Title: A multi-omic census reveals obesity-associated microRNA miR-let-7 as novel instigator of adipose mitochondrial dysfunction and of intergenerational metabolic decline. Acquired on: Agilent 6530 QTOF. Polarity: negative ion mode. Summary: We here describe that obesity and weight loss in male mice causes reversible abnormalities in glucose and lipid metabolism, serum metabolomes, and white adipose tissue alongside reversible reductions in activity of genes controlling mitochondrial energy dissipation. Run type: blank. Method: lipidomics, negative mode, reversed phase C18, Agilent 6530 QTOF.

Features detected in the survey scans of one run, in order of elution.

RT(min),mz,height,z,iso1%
6.94,417.323,9.4e2,-,-
6.95,422.139,1.7e3,-,-
6.95,489.284,1.7e3,-,-
6.95,291.203,1.6e3,-,-
6.95,277.184,1.5e3,-,-
6.95,560.992,9.1e2,-,-
6.96,98.943,1.4e3,-,-
6.96,269.090,1.2e3,-,-
6.96,352.215,1.2e3,-,-
6.96,240.100,9.3e2,-,-
6.97,159.080,1.6e3,-,-
6.97,226.985,9.6e2,-,-
6.98,288.016,1.1e3,-,-
6.99,285.184,1.5e3,-,-
6.99,423.136,1.3e3,-,-
6.99,401.138,9.9e2,-,-
6.99,695.010,1.1e3,-,-
6.99,142.119,9.4e2,-,-
7.00,241.219,1.1e3,-,-
7.00,161.047,9.7e2,-,-
7.01,444.986,1.4e3,-,-
7.01,447.033,1.2e3,-,-
7.01,482.153,1.1e3,-,-
7.01,485.014,1.1e3,-,-
7.03,321.006,1.4e3,-,-
7.03,180.976,1.1e3,-,-
7.03,401.134,1.1e3,-,-
7.03,522.998,9.8e2,-,-
7.03,382.017,9.8e2,-,-
7.04,155.008,1.6e3,-,-
7.04,301.009,1.1e3,-,-
7.04,253.036,1.0e3,-,-
7.04,146.975,1.0e3,-,-
7.04,567.012,9.9e2,-,-
7.04,335.037,1.5e3,-,-
7.04,403.011,1.2e3,-,-
7.04,423.141,1.2e3,-,-
7.04,744.987,9.2e2,-,-
7.04,455.100,9.2e2,-,-
7.05,449.003,1.7e3,-,-
7.05,138.023,1.5e3,-,-
7.05,531.002,1.1e3,-,-
7.05,157.085,9.4e2,-,-
7.07,121.034,1.7e3,-,-
7.07,203.030,1.3e3,-,-
7.07,297.242,1.0e3,-,-
7.08,305.215,1.5e3,-,-
7.09,695.010,1.0e3,-,-
7.09,253.034,1.6e3,-,-
7.09,362.987,1.4e3,-,-
7.09,297.083,1.0e3,-,-
7.09,288.017,9.8e2,-,-
7.09,716.597,9.6e2,1,67
7.10,277.186,1.5e3,-,-
7.10,285.186,1.4e3,-,-
7.10,221.005,1.1e3,-,-
7.10,409.312,1.1e3,-,-
7.10,367.362,9.5e2,-,-
7.11,983.007,1.6e3,-,-
7.11,613.004,1.2e3,-,-
7.11,384.938,1.1e3,-,-
7.12,792.862,1.6e3,-,-
7.12,656.889,1.3e3,-,-
7.12,520.910,1.3e3,-,-
7.13,225.011,1.5e3,-,-
7.13,195.087,1.4e3,-,-
7.14,695.002,1.2e3,-,-
7.14,455.111,1.1e3,-,-
7.15,409.407,1.4e3,-,-
7.15,375.181,1.0e3,-,-
7.16,118.972,1.1e3,-,-
7.16,297.089,9.3e2,-,-
7.18,159.080,1.6e3,-,-
7.18,158.939,1.3e3,-,-
7.18,505.003,1.1e3,-,-
7.18,299.146,9.5e2,-,-
7.19,1211.752,1.6e3,1,81
7.19,240.982,1.1e3,-,-
7.19,1174.767,1.1e3,-,-
7.19,335.040,1.1e3,-,-
7.20,388.036,1.4e3,-,-
7.20,311.171,1.1e3,-,-
7.20,134.048,9.7e2,-,-
7.21,234.979,1.4e3,-,-
7.21,552.037,1.0e3,-,-
7.21,608.991,1.0e3,-,-
7.22,269.248,1.3e3,-,-
7.22,567.013,1.1e3,-,-
7.22,710.631,1.0e3,-,-
7.22,157.124,1.0e3,-,-
7.22,181.071,9.9e2,-,-
7.22,366.992,9.4e2,-,-
7.23,983.003,1.4e3,-,-
7.23,401.135,1.1e3,-,-
7.23,504.999,9.6e2,-,-
7.23,423.141,1.0e3,-,-
7.24,301.009,1.0e3,-,-
7.24,159.114,1.0e3,-,-
7.25,121.034,1.6e3,-,-
7.25,530.999,1.1e3,-,-
7.26,226.982,1.4e3,-,-
7.26,255.014,1.2e3,-,-
7.26,311.167,9.7e2,-,-
7.26,297.087,9.4e2,-,-
7.27,1036.996,1.1e3,-,-
7.28,321.003,1.3e3,-,-
7.28,240.101,1.1e3,-,-
7.28,395.389,9.7e2,-,-
7.28,269.091,1.3e3,-,-
7.28,181.073,1.1e3,-,-
7.28,447.031,1.0e3,-,-
7.28,363.251,9.7e2,-,-
7.28,608.989,9.5e2,-,-
7.28,526.996,9.4e2,-,-
7.29,423.134,1.2e3,-,-
7.29,520.970,1.1e3,-,-
7.29,605.000,9.9e2,-,-
7.30,219.008,1.5e3,-,-
7.30,241.219,1.2e3,-,-
7.30,337.229,1.1e3,-,-
7.31,421.157,1.6e3,-,-
7.31,695.006,1.2e3,-,-
7.31,403.015,1.1e3,-,-
7.32,684.980,1.0e3,-,-
7.32,161.046,9.8e2,-,-
7.33,171.100,1.3e3,-,-
7.33,431.175,9.1e2,-,-
7.33,202.033,1.2e3,-,-
7.33,291.200,1.2e3,-,-
7.34,377.099,9.3e2,-,-
7.35,403.008,1.4e3,-,-
7.36,423.144,1.2e3,-,-
7.37,297.084,1.2e3,-,-
7.37,297.246,1.1e3,-,-
7.37,401.140,1.0e3,-,-
7.37,777.008,1.0e3,-,-
7.38,179.059,1.4e3,-,-
7.39,159.082,1.4e3,-,-
7.39,142.121,9.5e2,-,-
7.39,311.171,9.4e2,-,-
7.41,737.595,1.2e3,1,63
7.42,744.997,9.1e2,-,-
7.43,430.159,1.3e3,-,-
7.43,401.136,1.2e3,-,-
7.43,255.015,9.3e2,-,-
7.44,808.629,1.1e3,-,-
7.44,730.613,9.3e2,-,-
7.45,195.995,9.9e2,-,-
7.46,269.249,1.7e3,-,-
7.46,447.038,1.0e3,-,-
7.47,291.201,1.5e3,-,-
7.47,423.139,1.4e3,-,-
7.47,203.029,1.1e3,-,-
7.47,605.009,1.0e3,-,-
7.48,269.091,1.2e3,-,-
7.48,725.648,1.1e3,-,-
7.48,159.114,1.1e3,-,-
7.48,782.613,1.1e3,-,-
7.48,160.059,9.5e2,-,-
7.49,221.001,1.7e3,-,-
7.49,118.972,1.4e3,-,-
7.49,179.063,1.2e3,-,-
7.50,441.002,1.7e3,-,-
7.50,867.004,1.1e3,-,-
7.50,102.937,9.1e2,-,-
7.51,778.618,1.3e3,1,46
7.51,157.126,1.1e3,-,-
7.51,792.861,1.1e3,-,-
7.51,303.005,1.0e3,-,-
7.52,745.005,1.1e3,-,-
7.52,181.077,1.1e3,-,-
7.52,311.169,1.1e3,-,-
7.52,447.031,1.0e3,-,-
7.53,277.186,1.2e3,-,-
7.53,478.992,9.8e2,-,-
7.54,181.072,1.2e3,-,-
7.54,642.995,9.9e2,-,-
7.54,297.082,9.8e2,-,-
7.55,499.035,9.3e2,-,-
7.56,651.606,1.3e3,1,57
7.56,288.019,1.3e3,-,-
7.56,485.010,1.1e3,-,-
7.57,96.971,1.4e3,-,-
7.57,305.164,1.4e3,-,-
7.57,269.244,1.2e3,-,-
7.57,301.011,1.1e3,-,-
7.58,240.982,1.3e3,-,-
7.58,203.030,1.3e3,-,-
7.58,240.098,9.6e2,-,-
7.59,202.036,1.5e3,-,-
7.59,531.003,1.4e3,-,-
7.59,157.088,1.1e3,-,-
7.60,455.106,1.1e3,-,-
7.61,297.246,1.2e3,-,-
7.61,255.013,9.4e2,-,-
7.62,695.006,1.3e3,-,-
7.62,447.030,1.0e3,-,-
7.62,365.030,9.9e2,-,-
7.62,239.002,9.8e2,-,-
7.62,146.973,1.3e3,-,-
